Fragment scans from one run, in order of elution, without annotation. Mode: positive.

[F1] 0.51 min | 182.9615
strong (>30%): 113.9640 142.0354
medium (5-30%): 84.9603 119.0192 124.0245 128.0194 131.9743 136.9961 141.9585 142.0465 159.9685 160.0454
weak (<5%): 90.9483 101.0088

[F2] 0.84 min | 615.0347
strong (>30%): 98.9758 124.9911 143.0016 161.0122 186.9917 205.0019 248.9918 267.0020 404.9977 423.0079
medium (5-30%): 84.9604 116.9864 223.0123 317.0177

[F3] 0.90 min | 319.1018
strong (>30%): 319.0998
medium (5-30%): 245.0637 301.0887
weak (<5%): 86.0970 157.0474 158.9644 158.9970 174.9919 200.9748 203.0346 208.9990 214.9895 273.0953 286.8692

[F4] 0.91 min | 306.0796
strong (>30%): 174.0387
medium (5-30%): 144.0478 306.0800

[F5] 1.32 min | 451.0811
strong (>30%): 197.0162 259.0166
medium (5-30%): 120.9874 161.0186 201.0108 215.0524 237.0345 269.0935
weak (<5%): 154.9691 187.0321

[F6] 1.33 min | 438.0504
strong (>30%): 90.9482 194.0237 203.0003 219.9683 220.0028 290.0439 319.9832
medium (5-30%): 130.9791 159.0102 245.9810 246.9897 247.9978 259.9977 321.9967

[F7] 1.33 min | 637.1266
strong (>30%): 223.0617 252.9995 271.0100 293.0304 311.0416 369.0475 445.0643
medium (5-30%): 154.9627 181.0147 194.9944 307.0458 329.0163 383.0621 387.0563

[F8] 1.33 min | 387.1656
strong (>30%): 203.0526 387.1628
medium (5-30%): 119.0492 147.0442 165.0544 175.0390 193.0497 207.0654 207.0985 313.1248
weak (<5%): 91.0547 179.0703 189.0545 225.0757

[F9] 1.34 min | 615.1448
strong (>30%): 132.9810 150.9914 190.9866 208.9968 249.0280 307.0332 423.0829
medium (5-30%): 114.9705 129.0226 147.0329 205.0385 231.0173 267.0389 347.0658

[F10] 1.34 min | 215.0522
strong (>30%): 215.0521
medium (5-30%): 116.0710 128.9509 137.0596 158.9738 181.9899 197.0131
weak (<5%): 81.0705 90.9486

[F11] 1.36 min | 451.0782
strong (>30%): 197.0161 259.0167
medium (5-30%): 98.9759 120.9873 154.9689 161.0183 187.0314 197.0469 201.0108 215.0528 237.0344 259.0481 269.0934 277.0590

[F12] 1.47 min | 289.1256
strong (>30%): 90.9772 289.1258
medium (5-30%): 220.9346 237.9084
weak (<5%): 84.9602 143.8809 155.0014 180.9810 219.8983 220.9069 220.9111 224.8951 265.9015

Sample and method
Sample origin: Stachytarpheta cayennensis
Acquired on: Q Exactive
Preparation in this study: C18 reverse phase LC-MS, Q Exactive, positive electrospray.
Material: plant
Extract: methanol-water (4:1)
Latitude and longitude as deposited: 21.64 N, 158.06 W
Method: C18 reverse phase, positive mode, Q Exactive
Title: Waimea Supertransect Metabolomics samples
